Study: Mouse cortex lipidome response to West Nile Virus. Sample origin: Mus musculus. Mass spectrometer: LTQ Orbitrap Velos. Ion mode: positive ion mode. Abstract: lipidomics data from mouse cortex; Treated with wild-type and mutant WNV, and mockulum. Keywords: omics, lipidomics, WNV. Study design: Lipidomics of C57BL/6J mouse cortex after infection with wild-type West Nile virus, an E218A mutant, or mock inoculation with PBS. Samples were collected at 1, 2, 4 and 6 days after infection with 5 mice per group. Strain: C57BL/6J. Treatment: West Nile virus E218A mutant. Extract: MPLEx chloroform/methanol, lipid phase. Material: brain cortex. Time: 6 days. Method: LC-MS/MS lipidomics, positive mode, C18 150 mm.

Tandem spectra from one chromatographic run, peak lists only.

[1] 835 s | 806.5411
183.9617,5
320.2503,26
509.3712,21
652.5901,7
665.4308,4
718.3861,4
719.3700,12
721.8187,7
731.5281,5
750.3639,4
755.3982,5
763.2217,14
788.5100,100
789.5853,11

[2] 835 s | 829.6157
90.9237,4
115.0061,4
163.8502,6
213.1592,5
226.2047,5
267.7687,4
315.1895,5
499.2185,4
526.0097,5
531.2605,59
532.2628,100
545.3297,5
651.9413,6
811.5007,10

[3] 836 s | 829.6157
531.2728,60
532.2441,100
770.4908,9
811.6208,48
812.6692,15

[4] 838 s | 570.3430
184.0728,100
185.0766,32
186.0772,18

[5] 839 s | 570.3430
183.9759,60
185.0127,26
186.0582,15
385.3337,5
514.2726,5
551.3336,15
552.3311,100
553.2958,4

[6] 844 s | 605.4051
163.0410,12
221.0490,46
247.2242,14
265.2515,69
267.2633,39
321.3294,30
323.2904,11
359.2816,10
367.3743,9
385.1900,15
402.3328,16
433.4508,9
486.2718,18
487.5269,10
525.3620,9
531.5865,26
537.9949,13
542.4548,13
545.3537,9
546.2294,12
547.4188,56
549.1607,20
550.2036,10
553.3137,8
569.5862,9
573.7283,14
587.3981,100
588.7841,28

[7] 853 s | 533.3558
375.1707,51
376.1738,100
431.2333,24
432.2367,92
488.2989,40
533.3577,7

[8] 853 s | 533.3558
431.2325,6
432.2317,20
487.3100,12
488.2940,100

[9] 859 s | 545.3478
90.0619,4
184.0728,100
185.0763,19
290.0167,5
375.1616,21
376.1628,4

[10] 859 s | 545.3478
183.9750,100
185.0396,10
526.3943,59
527.3229,64

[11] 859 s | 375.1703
263.0462,48
319.1088,100
375.1712,54

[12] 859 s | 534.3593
375.1590,11
376.1746,35
377.1773,96
378.1793,86
432.2365,12
433.2395,64
434.2418,100
489.2990,10
490.3051,50

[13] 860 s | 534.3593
433.2563,10
434.2437,16
489.3411,22
490.2779,100

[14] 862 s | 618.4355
291.1549,15
293.2434,12
299.2057,8
313.1289,12
320.3225,6
321.1169,6
378.9785,7
381.2204,15
412.1108,7
438.2596,4
477.2859,36
479.2027,6
520.5477,17
533.3682,14
551.1578,10
559.3066,100
560.4570,5
562.3046,13
573.3509,69
577.2214,11
600.4446,44
601.3887,10

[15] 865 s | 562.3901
217.0913,21
238.1628,15
334.3094,14
345.1215,15
362.2247,100
364.3919,24
386.2914,16
389.1146,18
392.2486,15
399.2679,16
404.4559,53
407.3806,21
417.3029,13
427.2030,34
444.2715,22
454.4523,14
477.2119,15
487.3926,73
499.2854,84
506.2818,30
517.3613,20
527.7215,34
531.1241,24
535.3853,25
537.3027,26
544.3297,71
545.3259,42
552.3879,35

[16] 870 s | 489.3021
320.1127,16
321.1144,15
375.1698,10
376.1740,63
377.1772,100
433.2402,13

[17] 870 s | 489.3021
376.1866,9
377.2305,13
432.1804,34
433.2165,100

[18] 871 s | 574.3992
291.2372,5
294.1407,8
317.3226,5
335.2910,4
336.2518,5
389.3084,100
403.2988,10
424.6658,4
431.2148,14
433.3029,12
434.1570,5
487.2477,81
489.2675,5
511.3912,7
529.3775,82
532.4389,5
555.3862,4
556.3629,48
564.9590,9

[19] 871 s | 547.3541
184.0727,100
185.0765,48
186.0771,56
187.0804,12
232.2205,4
363.3228,4
376.1745,5
431.2212,5

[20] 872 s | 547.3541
125.0757,5
183.9962,26
185.0815,23
185.9753,32
187.0745,4
432.3372,7
487.3328,17
488.3239,17
505.2726,66
527.7096,9
528.4679,5
529.3405,100
530.4216,54

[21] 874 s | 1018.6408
291.2510,14
332.2637,7
496.4200,6
510.1742,9
531.2684,92
532.3336,100
533.1201,7
560.4099,16
570.2762,21
573.3831,18
646.5028,12
669.1003,15
698.4312,11
735.2819,15
743.2404,5
782.6056,12
784.5885,7
842.3770,9
955.9001,24
1000.1798,24

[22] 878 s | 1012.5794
318.2521,14
517.1925,8
532.3305,9
549.1947,17
578.3691,6
625.3604,8
641.2650,17
649.4823,19
678.7629,5
684.2926,6
685.1060,9
695.4426,14
741.5570,11
793.7161,7
800.6255,11
856.3582,5
881.6637,9
900.2789,10
951.4008,40
955.5933,24
956.6300,25
957.4879,22
967.9058,8
969.4824,11
976.7327,9
977.7250,18
994.6987,100
996.6901,17

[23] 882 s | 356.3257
119.9369,4
119.9904,4
132.8746,5
142.0930,5
150.0904,7
271.0934,5
286.0089,12
291.1823,6
320.2550,100

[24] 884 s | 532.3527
319.1079,4
375.1709,100
431.2335,83
487.2959,27
532.3533,5

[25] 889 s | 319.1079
263.0461,36
264.0495,100
302.2471,11

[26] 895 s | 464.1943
151.1524,28
313.0101,44
340.2050,5
383.1529,7
408.1766,100
428.4755,16
445.4529,29
446.3664,39
461.4515,17

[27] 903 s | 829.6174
353.1516,15
383.0744,16
413.4868,21
420.3726,15
431.3397,13
432.2649,14
465.2870,30
505.3239,18
532.3275,14
557.3910,35
569.2692,12
592.5790,23
605.0037,11
644.9540,24
675.5157,12
687.1482,14
688.3779,11
697.4358,43
752.5751,14
769.6580,17
770.6157,23
773.3550,10
785.4160,30
793.3367,26
797.2251,13
798.2104,16
811.3784,71
812.5245,100

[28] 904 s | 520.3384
184.0641,40
223.0502,10
291.1331,26
313.2627,47
441.9641,12
448.7145,32
463.2125,11
464.2650,11
502.2769,49
520.3455,100

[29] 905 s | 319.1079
263.0461,100
319.1088,36

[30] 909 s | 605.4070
135.0711,11
153.1053,7
221.1926,7
247.2215,32
249.2311,5
265.2631,48
267.2906,14
321.3760,27
349.0018,7
385.3276,7
416.5053,7
475.3831,12
487.4312,11
501.8835,8
507.5329,6
515.2944,7
531.6275,27
534.4432,5
543.3375,9
546.4189,32
547.4155,100
549.3600,10
569.5329,11
573.5179,6
586.9755,26
587.6445,63
588.5740,16
591.5078,5

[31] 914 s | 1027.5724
361.2005,18
385.1998,33
502.3860,43
508.3282,6
525.5652,7
526.2574,100
966.5898,13

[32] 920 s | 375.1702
263.0461,48
319.1087,100
375.1711,55

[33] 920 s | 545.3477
104.1068,54
105.1100,8
184.0728,100
185.0763,17
527.3286,5
545.3398,11

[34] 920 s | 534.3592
319.1082,5
320.1117,16
321.1137,12
375.1714,19
376.1740,77
377.1769,100
432.2365,14
433.2400,34
489.3018,5

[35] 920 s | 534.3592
432.2495,10
433.2411,20
488.3854,22
489.2952,100
490.0597,5

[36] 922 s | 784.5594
298.2192,48
728.5728,100
766.5857,32

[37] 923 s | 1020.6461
209.0308,4
470.9467,8
490.4579,18
512.4624,8
531.2563,21
532.2732,100
580.7202,8
600.4761,23
629.5338,29
644.7294,36
657.3272,33
689.8252,6
750.7708,8
761.9204,27
778.4647,31
800.3140,38
802.7201,20
825.1877,16
835.7253,14
837.6469,18
870.2380,7
884.2759,11
886.4003,25
997.1768,8
1001.7968,28
1002.6755,70
1015.1808,11

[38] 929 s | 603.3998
163.1396,10
173.1821,11
190.9847,12
213.2660,5
244.2009,10
265.2188,100
299.3563,17
305.3104,7
339.1323,5
487.3407,9
491.4201,5
520.1694,10
525.2031,7
529.7217,18
532.9962,5
543.1533,18
544.1645,5
546.1464,6
547.2202,22
560.4746,14
561.4424,40
584.3615,23
585.3526,62
586.5411,26

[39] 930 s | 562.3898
362.2961,5
451.1834,44
452.2020,100
487.4436,9
544.2958,7
545.5123,4

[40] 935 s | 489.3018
376.1639,8
377.2006,10
431.2311,4
432.2742,27
433.2363,100

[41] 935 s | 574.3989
291.1693,5
389.2839,100
403.3287,8
433.3440,5
469.3997,12
487.2754,16
511.3817,8
529.3929,84
555.5596,7
556.3412,49

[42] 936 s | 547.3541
184.1144,7
186.1853,10
406.4706,7
449.3018,4
473.3128,6
484.4172,4
485.3322,9
486.3627,60
487.2517,100
488.3264,15
502.5050,16
505.2239,61
529.3434,42
530.4214,100

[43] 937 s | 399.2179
149.1444,8
165.1412,71
177.1407,42
196.0751,5
206.1746,6
227.1886,16
249.1199,44
250.9208,11
316.1914,100
317.2576,8
353.2978,4
381.0345,21
382.6976,15

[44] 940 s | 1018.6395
248.2787,30
257.2341,16
266.1350,16
279.2912,17
405.1430,24
419.4720,27
517.5259,18
531.3906,18
532.1688,34
612.1746,26
657.3843,29
662.3498,22
671.2776,19
707.2019,22
718.5573,12
721.2710,37
779.7711,23
788.4829,18
852.8398,13
866.6328,26
934.0155,30
941.6401,19
957.5217,58
961.7328,14
986.8604,12
988.5225,30
1001.2727,100
1012.7936,29

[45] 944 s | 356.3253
227.0698,9
267.0740,7
281.1757,9
295.9834,5
298.0731,6
300.7748,8
311.2007,18
312.1246,11
313.2878,17
320.1799,100
321.2240,4
324.3508,6
338.3917,17

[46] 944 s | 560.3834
123.0928,4
327.1527,5
364.2068,4
388.2739,4
446.4606,5
483.4883,6
485.2870,4
486.3842,5
497.4367,64
500.2776,6
502.3871,100
515.3907,22
542.5782,20
543.4694,9

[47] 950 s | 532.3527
319.1088,4
375.1709,100
431.2335,83
487.2960,30
532.3535,5

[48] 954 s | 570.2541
385.2681,13
509.2264,100
510.2246,6
552.2733,16
553.4532,19

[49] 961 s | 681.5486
172.1085,10
195.0298,26
210.0755,9
212.1428,16
241.2600,10
261.2343,10
276.0690,23
277.0990,12
278.2150,31
282.1570,50
292.1970,12
294.1255,100
352.1842,39
353.2484,25
354.1769,10
384.2810,11
386.3055,14
449.3308,10
487.4906,13
505.4099,11
525.4330,12
570.2455,14
581.4688,13
587.5132,14
605.4454,43
623.4593,67
663.3796,34
664.5266,14

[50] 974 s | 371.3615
128.9984,24
146.9969,27
241.0778,27
259.1534,100
280.2485,99
294.2650,4
295.1693,8
298.2946,9
308.2578,40
325.2568,5
326.2167,29
329.0377,9
353.2093,24
354.2270,5
355.0808,91

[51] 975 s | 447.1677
177.0311,4
215.1382,12
223.1228,12
259.0412,25
271.2320,10
279.1509,22
289.0397,5
335.1353,51
391.0706,100
429.3392,9
430.3023,5
